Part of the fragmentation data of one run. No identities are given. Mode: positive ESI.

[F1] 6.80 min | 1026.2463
87.0378=12
99.0739=41
101.0916=23
108.0789=36
115.0714=31
117.0853=86
137.1021=30
157.1178=54
159.1337=14
166.1244=38
175.1310=68
204.1533=38
224.1670=19
231.1580=15
233.1763=100
251.1734=14
262.1871=41
291.2157=75
291.7255=14
320.2415=14
349.2584=65
407.3082=15
425.3081=20
483.3513=20
523.3855=32
599.4278=21
634.2369=14
773.5707=12

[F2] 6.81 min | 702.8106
81.0236=25
99.0748=28
108.0824=31
115.0703=29
117.0865=100
157.1215=32
175.1302=99
204.1525=29
215.1425=33
228.8164=24
233.1717=57
283.2590=26
286.8551=26
305.8691=23
306.2037=36
322.2035=24
365.1367=94
380.2422=27
409.2647=28
438.2829=28
438.7870=43
467.3077=26
467.8094=32
496.3293=30
496.8324=46
525.3508=34
698.9928=49
699.4956=45

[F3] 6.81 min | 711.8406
99.0740=22
100.0750=24
108.0796=39
117.0853=59
133.0807=22
137.1038=25
157.1177=71
166.1264=33
175.1268=34
215.1430=20
233.1673=56
244.1595=27
253.8476=27
273.8616=19
291.2167=31
298.8803=18
365.1386=56
366.1385=100
367.1370=44
425.3100=16
447.3011=32
514.3601=20
532.3843=18
563.3782=18
679.4626=46
708.5920=30
709.5922=21
710.1337=26

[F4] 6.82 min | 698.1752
99.0737=52
117.0853=72
157.1036=44
175.1304=55
186.1206=74
215.1416=30
233.1695=43
247.8276=85
267.1748=71
273.1864=34
286.8586=31
305.8665=40
380.2468=94
389.2544=39
409.2634=62
409.7644=47
438.2874=100
447.2972=61
467.3091=62
467.8140=41
496.3274=37
496.8355=46
525.3483=42
554.8735=42
563.3736=44
582.3810=31
621.4121=40
679.4583=38

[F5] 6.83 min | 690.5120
81.0249=37
87.0367=35
99.0742=30
101.0881=23
108.0812=80
115.0693=36
117.0861=100
137.1015=95
157.1201=32
166.1239=62
175.1301=58
177.1131=20
186.1225=39
195.1459=68
195.7996=21
206.1368=33
215.1461=67
224.1690=25
233.1738=60
244.1647=26
273.1885=30
291.2173=20
389.2502=36
447.2974=38
505.3343=23
563.3826=23
621.4163=24
679.4581=32

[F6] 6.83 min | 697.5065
99.0741=35
117.0844=38
157.1188=53
186.1201=75
215.1443=52
233.1780=38
247.8297=80
267.1766=44
273.1873=83
305.8716=44
351.2275=50
380.2455=90
409.2633=62
438.2911=100
447.2912=70
467.3073=85
467.8069=36
487.3207=38
495.3182=39
496.3305=78
496.8387=54
525.3560=50
554.3732=44
554.8729=38
563.3773=36
583.8961=44
617.4603=34
621.4262=59

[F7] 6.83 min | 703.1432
87.0387=21
99.0736=53
115.0680=24
117.0846=43
137.1018=37
157.1174=24
175.1301=44
186.1231=31
233.1716=44
273.1878=21
283.2651=27
286.8582=15
291.2095=23
306.2094=15
349.2589=16
365.1352=100
409.2642=17
438.2854=22
438.7851=18
447.2925=17
466.3034=19
467.8092=23
496.8328=15
525.3483=21
525.8511=15
554.3725=21
563.3774=15
699.4865=18

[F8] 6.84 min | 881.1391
87.0378=18
101.0918=18
108.0806=30
115.0719=24
117.0871=63
137.1030=27
157.1211=15
159.1364=21
166.1259=49
175.1316=94
203.1420=14
204.1521=35
215.1623=14
217.1047=11
224.1656=42
233.1710=100
262.2004=22
291.2165=25
309.2321=14
320.2327=14
347.2488=11
349.2606=18
408.3036=12
409.8838=12
483.3506=15
544.0319=11
878.7117=12
879.3025=13

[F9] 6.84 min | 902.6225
117.0689=8
157.0914=7
175.1363=11
177.1484=7
206.1349=12
233.1735=9
244.1641=11
249.0110=7
267.0981=8
300.7606=6
335.2647=6
371.1664=7
381.2263=7
438.7878=16
680.4424=6
721.9398=6
737.4849=7
772.7501=7
842.5771=6
846.5737=8
898.6377=13
899.1429=7
899.6207=11
899.9536=21
900.1528=13
900.3205=9
900.6581=13
902.6236=100

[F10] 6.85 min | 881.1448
87.0371=24
99.0758=32
101.0910=42
108.0811=29
115.0711=22
117.0860=85
118.0885=9
146.1063=10
157.1147=16
159.1341=13
166.1221=36
175.1289=68
195.1421=25
204.1519=38
215.1607=12
233.1741=100
291.2174=30
309.2341=10
309.2734=11
329.2589=13
349.2568=23
349.7637=16
416.3120=15
465.3403=10
483.3570=15
541.3845=11
657.4792=11
715.5216=14

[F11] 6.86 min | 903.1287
81.0638=4
117.0806=4
147.1125=4
186.1221=5
258.1745=4
291.2137=6
294.9169=4
387.2724=4
403.2325=4
448.2898=3
503.3289=5
505.3286=7
592.9276=4
619.4407=4
737.5717=4
849.2307=4
890.6150=4
892.1819=4
899.3660=4
899.6221=8
899.9684=7
900.1500=16
900.2831=7
900.6490=9
900.9538=4
901.1490=6
901.6138=28
903.1251=100

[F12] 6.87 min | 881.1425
81.0642=14
87.0365=23
99.0742=19
101.0902=38
108.0811=29
115.0723=29
117.0851=95
137.1044=34
157.1200=32
159.1364=13
166.1283=23
173.1129=14
175.1311=100
195.1461=50
196.1496=11
204.1499=68
224.1672=21
233.1726=80
235.1786=12
262.1897=13
291.2153=69
320.2383=20
349.2554=35
359.2935=11
407.2915=13
425.3177=20
483.3548=12
541.3856=20

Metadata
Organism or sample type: Homo sapiens
Mass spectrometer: maXis
Clinical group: healthy
Material: skin
Study: DrugMetabolism
MassIVE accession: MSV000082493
